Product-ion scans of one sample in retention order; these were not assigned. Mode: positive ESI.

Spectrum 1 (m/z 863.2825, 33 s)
429.0792/4,429.1367/100,430.1378/12,457.1305/65,458.1325/14

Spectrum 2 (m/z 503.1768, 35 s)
140.0681/31,153.1553/7,205.0468/68,448.6839/7,503.1756/100

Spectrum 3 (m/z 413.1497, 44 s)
57.8886/5,86.0950/6,87.9436/6,130.1615/6,140.0684/29,203.0531/63,207.0620/7,243.9099/7,251.0523/25,298.0036/7,326.7586/6,356.2556/7,381.6956/6,413.1468/100

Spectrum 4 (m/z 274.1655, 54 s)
84.9597/11,96.0446/9,102.9700/9,121.0287/8,137.0594/13,149.0595/38,181.0648/14,192.0392/41,195.0639/9,197.0444/13,204.9328/17,211.0956/11,213.0906/14,214.9182/9,232.9281/100,241.0866/14,250.9387/41,265.0977/8

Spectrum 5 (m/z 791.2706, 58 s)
91.9263/4,175.0362/5,309.0931/11,505.1669/100,506.1689/30

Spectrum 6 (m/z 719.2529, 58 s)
309.0932/37,433.1471/100,434.1504/19

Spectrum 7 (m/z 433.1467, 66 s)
53.9480/1,85.9520/1,137.0596/2,140.0682/2,151.1638/1,175.0367/12,291.1234/1,396.3054/1,433.1467/100

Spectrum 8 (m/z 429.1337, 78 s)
69.9643/5,70.8904/5,137.0596/100,138.0631/10,140.0679/26,147.0439/9,153.0544/7,161.0596/30,162.0672/10,203.0708/28,204.0737/5,221.0816/25,251.0891/12,429.1372/56

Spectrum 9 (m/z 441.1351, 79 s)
140.0682/100,441.1374/81

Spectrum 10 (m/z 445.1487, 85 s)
140.0679/17,212.0376/27,278.7275/4,297.0528/8,307.1573/4,324.0947/6,355.1146/11,391.2264/5,445.1456/100

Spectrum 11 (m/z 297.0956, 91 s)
84.9600/4,85.0286/6,97.0288/4,107.0488/5,133.0653/5,136.0620/5,161.0595/7,232.9273/16,250.9404/7,297.0940/100

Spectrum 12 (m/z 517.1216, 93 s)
140.0676/4,158.9964/8,163.0751/4,195.0330/8,201.0069/5,219.0172/31,237.0277/17,237.0451/12,279.0540/9,339.0752/88,340.0765/15,357.0854/33,471.1173/100,472.1204/23

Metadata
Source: Mus musculus
Mass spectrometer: Q Exactive
Preparation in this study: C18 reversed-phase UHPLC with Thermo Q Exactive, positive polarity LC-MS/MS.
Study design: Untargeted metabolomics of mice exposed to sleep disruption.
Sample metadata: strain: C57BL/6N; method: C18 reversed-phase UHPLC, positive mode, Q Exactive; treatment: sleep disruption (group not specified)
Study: ONR MouseStudy
MassIVE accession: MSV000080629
